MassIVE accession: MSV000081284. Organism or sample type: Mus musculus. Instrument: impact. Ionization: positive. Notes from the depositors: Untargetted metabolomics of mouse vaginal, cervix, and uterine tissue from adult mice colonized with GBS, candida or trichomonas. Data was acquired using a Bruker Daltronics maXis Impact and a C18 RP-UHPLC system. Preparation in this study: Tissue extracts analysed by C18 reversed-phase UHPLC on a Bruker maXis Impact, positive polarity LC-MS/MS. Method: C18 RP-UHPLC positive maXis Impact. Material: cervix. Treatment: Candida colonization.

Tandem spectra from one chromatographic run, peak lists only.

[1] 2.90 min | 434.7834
x <- c(202.1073, 102.0912, 145.0488, 123.1169, 203.1074, 434.7852, 378.8714, 368.8812, 284.1875, 228.1250, 360.8681, 120.0800, 285.1914, 350.8696, 84.0807, 414.8595)
int <- c(999, 340, 231, 208, 115, 101, 94, 92, 82, 82, 62, 52, 47, 45, 45, 43)

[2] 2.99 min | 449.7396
x <- c(120.0812, 248.1620, 191.1185, 446.2602, 147.1122, 414.8596, 447.2672, 428.8444, 446.8652, 368.8898, 181.0978, 121.0838, 130.0865, 171.1114, 129.1037, 370.8831, 288.1325, 152.1063)
int <- c(999, 196, 168, 126, 111, 109, 107, 100, 83, 77, 71, 69, 64, 63, 62, 57, 54, 52)

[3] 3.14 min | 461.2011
x <- c(461.2004, 459.1860, 458.3361, 368.8889, 102.0926, 84.0815, 428.8494)
int <- c(999, 228, 82, 59, 58, 54, 54)

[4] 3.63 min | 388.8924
x <- c(205.1322, 178.1218, 206.1339, 368.8880, 370.8839, 336.9126, 196.1325)
int <- c(999, 246, 104, 53, 44, 44, 42)

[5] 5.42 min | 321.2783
x <- c(209.1523, 321.2765, 232.9364, 210.1545, 127.0731, 290.9049)
int <- c(999, 177, 114, 90, 51, 45)

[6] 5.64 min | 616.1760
x <- c(616.1770, 557.1633, 558.1682, 614.1832, 559.1718, 540.0065, 555.1687)
int <- c(999, 249, 93, 70, 25, 18, 15)

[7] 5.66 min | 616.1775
x <- c(616.1777, 557.1637, 558.1679, 614.1826, 559.1693, 555.1712)
int <- c(999, 330, 125, 70, 26, 24)

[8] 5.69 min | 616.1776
x <- c(616.1777, 557.1642, 558.1662, 614.1812, 555.1685, 559.1693, 498.1521)
int <- c(999, 315, 129, 72, 23, 23, 13)

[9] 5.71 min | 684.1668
x <- c(656.1711, 594.1696, 521.1409, 657.1735, 595.1728, 437.1939, 522.1447, 438.1992, 612.1808, 654.1768, 539.1458, 579.1439, 453.1617, 658.1750, 499.1604, 580.1484, 498.1506, 638.1572)
int <- c(999, 498, 484, 379, 231, 230, 209, 119, 112, 93, 87, 85, 83, 82, 70, 65, 61, 46)

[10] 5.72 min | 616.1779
x <- c(616.1778, 557.1647, 558.1672, 614.1819, 555.1695, 559.1699, 498.1505)
int <- c(999, 281, 108, 72, 21, 20, 12)

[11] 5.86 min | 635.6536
x <- c(616.1788, 617.1780, 557.1605, 618.1828, 614.1783, 633.1740, 632.1804)
int <- c(999, 365, 130, 100, 95, 76, 55)

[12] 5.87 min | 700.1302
x <- c(672.1339, 690.1451, 673.1401, 691.1506, 674.1465, 692.1475, 644.0155, 654.1245, 670.1434, 628.1433, 660.1503, 663.1335, 688.1553, 671.1409)
int <- c(999, 774, 428, 355, 108, 98, 96, 71, 58, 51, 51, 51, 46, 44)

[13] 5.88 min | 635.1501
x <- c(616.1770, 617.1813, 632.1732, 557.1667, 618.1794, 633.1823, 614.1762, 635.1544, 604.1475, 558.1656, 573.1569, 559.1721)
int <- c(999, 490, 151, 136, 110, 77, 74, 65, 50, 43, 42, 41)

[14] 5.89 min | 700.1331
x <- c(672.1340, 690.1450, 691.1484, 673.1398, 674.1429, 644.0117, 654.1230, 663.1254, 688.1409, 632.1735, 670.1432, 693.1633, 671.1437, 453.8438, 692.1417)
int <- c(999, 868, 414, 333, 145, 125, 121, 99, 80, 73, 71, 59, 56, 51, 51)

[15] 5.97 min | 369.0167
x <- c(337.0760, 346.0801, 115.9774, 133.9913, 193.9422, 329.0594, 297.9925, 325.0761)
int <- c(999, 295, 198, 164, 164, 159, 119, 108)

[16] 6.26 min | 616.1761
x <- c(616.1768, 557.1642, 558.1683, 614.1771, 540.0038, 555.1685, 572.1496, 558.0226, 559.1715, 455.9890, 556.1666, 393.9699, 476.0029, 477.9912)
int <- c(999, 326, 118, 82, 53, 27, 25, 23, 23, 23, 20, 18, 15, 15)

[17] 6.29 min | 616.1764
x <- c(616.1778, 557.1649, 558.1677, 614.1786, 540.0080, 555.1708, 559.1691, 572.1543, 558.0177, 477.9888, 413.9788, 498.1450, 331.9568, 393.9678)
int <- c(999, 250, 97, 77, 34, 31, 30, 27, 18, 13, 13, 12, 11, 11)

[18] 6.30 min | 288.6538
x <- c(184.0744, 125.0003, 154.9425, 198.9696, 104.1086, 172.9522, 240.1022, 216.9793, 176.0599, 190.9644, 136.9305, 139.0318, 194.0727, 162.9473, 181.0252, 149.0131, 118.9208, 131.0042)
int <- c(999, 499, 400, 281, 280, 252, 242, 231, 205, 199, 190, 176, 139, 135, 107, 104, 96, 90)

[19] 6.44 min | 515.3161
x <- c(459.2500, 104.1071, 313.2757, 146.9823, 460.2500, 184.0742, 86.0958, 478.3311)
int <- c(999, 370, 253, 237, 167, 68, 52, 44)

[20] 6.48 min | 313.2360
x <- c(313.2355, 184.0728, 198.9696, 260.9256, 131.0018, 299.9024, 290.8947, 293.9008)
int <- c(999, 102, 55, 54, 51, 44, 44, 42)

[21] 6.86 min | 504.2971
x <- c(283.2640, 504.2983, 284.2669, 102.0922, 380.3141)
int <- c(999, 234, 233, 84, 45)

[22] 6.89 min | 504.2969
x <- c(283.2638, 504.2978, 284.2669, 102.0908, 380.3148)
int <- c(999, 197, 177, 122, 77)

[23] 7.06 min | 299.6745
x <- c(184.0729, 154.9417, 228.9774, 172.9525, 136.9318, 190.9630, 216.9795, 112.9908, 104.1084, 210.9685, 198.9688, 86.0983, 131.0014, 180.9578, 248.9416, 149.0123, 125.0023, 266.9551)
int <- c(999, 616, 608, 550, 527, 441, 343, 339, 327, 294, 263, 254, 252, 248, 207, 206, 184, 169)

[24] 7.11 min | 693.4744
x <- c(693.4757, 184.0730, 185.0801)
int <- c(999, 167, 18)

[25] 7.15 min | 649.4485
x <- c(649.4519, 184.0745, 647.6915, 618.1628, 647.1824)
int <- c(999, 234, 38, 33, 30)

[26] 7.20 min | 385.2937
x <- c(283.2642, 385.2937, 284.2672)
int <- c(999, 701, 272)

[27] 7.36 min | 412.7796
x <- c(311.2951, 132.1021, 283.2646, 337.2067, 150.1122, 339.2235, 312.2975, 114.0924, 163.0173, 338.2075, 184.0721, 319.1874)
int <- c(999, 800, 150, 124, 90, 67, 67, 58, 54, 46, 41, 40)

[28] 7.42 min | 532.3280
x <- c(311.2952, 532.3269, 312.2996, 102.0898, 408.3418, 331.2159)
int <- c(999, 386, 257, 85, 83, 49)

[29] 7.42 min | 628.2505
x <- c(311.2962, 504.2682, 532.3295, 312.2981, 505.2748, 628.2521, 522.2803, 359.2438, 424.3120, 341.2361, 506.2706, 184.0753, 625.0414, 523.2794, 533.3403, 313.2993, 360.2538)
int <- c(999, 337, 229, 203, 152, 147, 128, 110, 71, 62, 45, 44, 43, 43, 42, 42, 41)

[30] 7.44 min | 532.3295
x <- c(311.2954, 532.3284, 312.2990, 102.0916, 408.3454, 313.3009)
int <- c(999, 342, 300, 152, 109, 48)

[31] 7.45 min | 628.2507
x <- c(311.2949, 504.2679, 532.3326, 359.2465, 312.2985, 522.2767, 628.2493, 424.3150, 505.2696, 341.2353, 533.3251, 625.0542, 102.0899)
int <- c(999, 453, 242, 236, 225, 201, 140, 123, 103, 97, 77, 51, 46)

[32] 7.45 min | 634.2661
x <- c(311.2948, 634.2669, 510.2843, 312.2988, 204.0305, 368.3529, 511.2865, 142.9392, 369.3591, 512.2895)
int <- c(999, 461, 456, 243, 164, 158, 127, 73, 62, 44)

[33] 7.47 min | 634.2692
x <- c(311.2955, 634.2670, 510.2833, 312.2997, 511.2852, 368.3532, 204.0302, 142.9399, 184.0682, 369.3575, 308.0030)
int <- c(999, 493, 430, 275, 175, 163, 155, 99, 55, 45, 43)

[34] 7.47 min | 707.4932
x <- c(707.4921, 311.2944, 184.0741, 504.2674, 628.2505, 646.2625, 522.2715, 629.2551, 359.2512, 311.2570)
int <- c(999, 110, 101, 85, 59, 43, 25, 16, 14, 12)

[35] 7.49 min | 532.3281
x <- c(311.2953, 532.3282, 312.2982, 102.0917, 408.3458)
int <- c(999, 319, 236, 121, 68)

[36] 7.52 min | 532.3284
x <- c(311.2954, 532.3290, 312.2989, 102.0916, 408.3442)
int <- c(999, 296, 236, 114, 62)

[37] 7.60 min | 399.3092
x <- c(399.3091, 339.2196, 311.2933, 337.2108, 163.0152, 313.2123, 292.9193, 340.2297, 331.2133, 283.2611, 297.2765, 298.2845, 357.2299, 175.0110, 355.2136, 321.2132, 217.1038)
int <- c(999, 59, 40, 28, 20, 16, 15, 15, 14, 14, 14, 13, 13, 12, 11, 11, 10)

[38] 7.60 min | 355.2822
x <- c(355.2835, 303.1836, 285.1745, 321.1942, 304.1891, 335.1871, 317.1708, 286.1823)
int <- c(999, 336, 129, 96, 87, 73, 52, 50)

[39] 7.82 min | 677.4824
x <- c(677.4813, 184.0745)
int <- c(999, 173)

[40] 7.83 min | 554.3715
x <- c(554.3723, 184.0750, 551.8663, 425.2852)
int <- c(999, 54, 43, 42)

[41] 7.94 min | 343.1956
x <- c(343.1966, 123.0125, 211.0664, 229.0760, 171.0358, 189.0523, 193.0523, 263.0995, 183.0319, 203.0604)
int <- c(999, 70, 64, 49, 41, 38, 33, 33, 32, 32)

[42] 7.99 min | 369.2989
x <- c(369.2979, 311.2966, 341.1981, 339.2119, 312.2985)
int <- c(999, 208, 86, 79, 49)

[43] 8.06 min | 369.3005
x <- c(369.2982, 311.2947, 312.3014, 337.2103)
int <- c(999, 303, 38, 38)

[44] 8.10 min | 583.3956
x <- c(583.3942, 337.2055, 321.2302, 519.2537, 184.0741)
int <- c(999, 49, 42, 37, 23)

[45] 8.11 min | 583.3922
x <- c(583.3937, 519.2570, 506.3619, 240.9207, 580.3843, 520.2603, 312.8784)
int <- c(999, 47, 37, 36, 30, 29, 27)

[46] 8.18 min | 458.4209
x <- c(339.3262, 340.3291, 458.4175, 456.4108)
int <- c(999, 196, 96, 52)

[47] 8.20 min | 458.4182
x <- c(339.3265, 340.3288, 458.4226, 85.0288)
int <- c(999, 354, 151, 83)

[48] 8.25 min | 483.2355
x <- c(483.2381, 142.9387, 480.5495, 481.5594)
int <- c(999, 633, 65, 53)

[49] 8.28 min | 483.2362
x <- c(483.2370, 142.9400, 480.5504, 480.3153, 481.5554, 341.3047)
int <- c(999, 779, 154, 82, 69, 52)

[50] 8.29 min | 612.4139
x <- c(612.4160, 557.1711, 283.2744)
int <- c(999, 31, 25)

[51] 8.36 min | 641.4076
x <- c(641.4081, 639.3945, 283.2668, 339.3319, 639.3091)
int <- c(999, 140, 26, 23, 18)

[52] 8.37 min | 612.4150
x <- c(612.4138, 184.0716)
int <- c(999, 66)

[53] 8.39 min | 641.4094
x <- c(641.4084, 639.3960, 283.2650, 638.3746, 301.2125, 312.2976)
int <- c(999, 214, 19, 16, 15, 12)

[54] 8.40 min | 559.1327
x <- c(301.2119, 519.2637, 559.1312, 520.2686, 302.2156, 557.3635)
int <- c(999, 512, 272, 205, 139, 84)

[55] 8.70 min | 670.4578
x <- c(670.4590, 283.2641, 311.2946, 668.6138, 312.2963, 284.2659, 117.0902, 184.0743)
int <- c(999, 186, 178, 86, 80, 44, 37, 34)

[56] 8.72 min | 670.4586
x <- c(670.4572, 283.2654, 311.2961, 668.6245, 284.2724, 312.2956, 184.0739)
int <- c(999, 161, 156, 64, 28, 26, 21)

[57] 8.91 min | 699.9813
x <- c(699.9803, 311.2954, 226.9532, 312.2993, 697.6546, 696.6505, 184.0709, 698.4553, 664.4324, 158.9579, 339.2911, 313.2997, 674.1019)
int <- c(999, 431, 202, 140, 123, 120, 88, 81, 60, 48, 48, 43, 37)

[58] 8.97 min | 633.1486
x <- c(633.1512, 630.0833, 630.4161, 630.7501, 226.9501, 631.0781, 357.0698, 158.9647, 355.0731, 329.2395, 631.4175, 356.0710, 285.0106, 90.9758, 223.0650)
int <- c(999, 388, 289, 232, 228, 177, 112, 87, 84, 81, 63, 61, 58, 53, 49)

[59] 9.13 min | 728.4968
x <- c(728.5005, 184.0753, 618.7689, 339.2879)
int <- c(999, 269, 25, 24)

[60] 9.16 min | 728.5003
x <- c(728.5013, 184.0739, 320.8667, 550.7996, 184.0380, 447.2920, 388.8511, 430.8439)
int <- c(999, 297, 25, 22, 21, 20, 20, 16)

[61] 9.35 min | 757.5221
x <- c(184.0739, 757.5214, 146.9820, 697.4722, 573.4871, 551.5013, 185.0760)
int <- c(999, 656, 112, 65, 57, 55, 52)

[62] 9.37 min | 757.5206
x <- c(184.0738, 757.5220, 146.9819, 185.0782, 697.4759, 573.4927)
int <- c(999, 809, 118, 67, 63, 54)

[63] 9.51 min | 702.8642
x <- c(184.0742, 226.9531, 158.9627, 185.0787, 362.9274)
int <- c(999, 354, 99, 79, 44)

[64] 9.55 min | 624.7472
x <- c(622.0297, 623.0334, 540.0067, 477.9888)
int <- c(999, 150, 106, 46)

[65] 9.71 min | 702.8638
x <- c(226.9526, 184.0755, 158.9646, 362.9278, 90.9784, 227.9611, 294.9424, 430.9145)
int <- c(999, 748, 264, 95, 75, 68, 56, 54)

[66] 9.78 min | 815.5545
x <- c(815.5610, 184.0743, 207.9970, 812.6102, 185.0761, 629.5439, 627.5378, 812.5187, 628.5333, 813.5382)
int <- c(999, 975, 152, 95, 67, 62, 60, 58, 55, 41)

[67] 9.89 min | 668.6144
x <- c(283.2638, 311.2942, 668.6155, 312.2985, 226.9529, 284.2668, 158.9646, 352.8389)
int <- c(999, 903, 330, 241, 239, 222, 104, 68)

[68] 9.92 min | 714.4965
x <- c(283.2641, 255.2332, 714.4980, 573.4877, 312.2899, 256.2350, 284.2651, 340.3223, 574.4910, 341.3266, 590.5088, 712.1442, 380.3220, 591.5132, 313.2945, 311.2940, 352.2886, 95.0878)
int <- c(999, 770, 567, 394, 271, 179, 168, 158, 146, 89, 85, 77, 73, 72, 68, 68, 55, 55)

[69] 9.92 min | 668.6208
x <- c(311.2968, 283.2657, 668.6161, 312.2943, 284.2699, 226.9516, 158.9649, 265.9674, 90.9747, 302.8587)
int <- c(999, 778, 288, 226, 191, 190, 152, 53, 45, 45)

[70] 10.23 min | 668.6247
x <- c(283.2625, 311.2963, 226.9523, 668.6177, 158.9647, 312.2975, 284.2668, 90.9780, 129.9866, 265.9664, 313.2980)
int <- c(999, 896, 821, 481, 394, 197, 136, 132, 75, 61, 50)

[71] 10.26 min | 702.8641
x <- c(226.9533, 158.9633, 362.9271, 90.9771, 294.9400, 184.0725, 430.9100)
int <- c(999, 226, 179, 102, 69, 63, 48)

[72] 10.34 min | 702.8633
x <- c(226.9526, 158.9648, 362.9296, 430.9138, 294.9391, 699.4935, 699.9960)
int <- c(999, 232, 104, 78, 58, 47, 46)

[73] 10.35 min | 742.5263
x <- c(283.2642, 742.5274, 311.2956, 255.2338, 340.3216, 312.2940, 226.9513, 284.2675, 368.3546, 341.3257, 265.9627, 380.3134, 256.2356, 618.5436, 619.5518, 599.5059, 401.9419, 184.0715)
int <- c(999, 803, 443, 301, 285, 240, 147, 144, 132, 125, 115, 99, 85, 71, 65, 64, 49, 48)

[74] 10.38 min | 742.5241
x <- c(283.2639, 742.5264, 311.2940, 340.3196, 255.2325, 226.9538, 312.2936, 368.3537, 265.9619, 284.2681, 341.3256, 380.3136, 618.5427, 619.5471, 129.9880, 408.3450, 256.2340, 381.3163)
int <- c(999, 658, 348, 298, 280, 256, 185, 153, 146, 107, 89, 79, 75, 52, 49, 43, 42, 41)
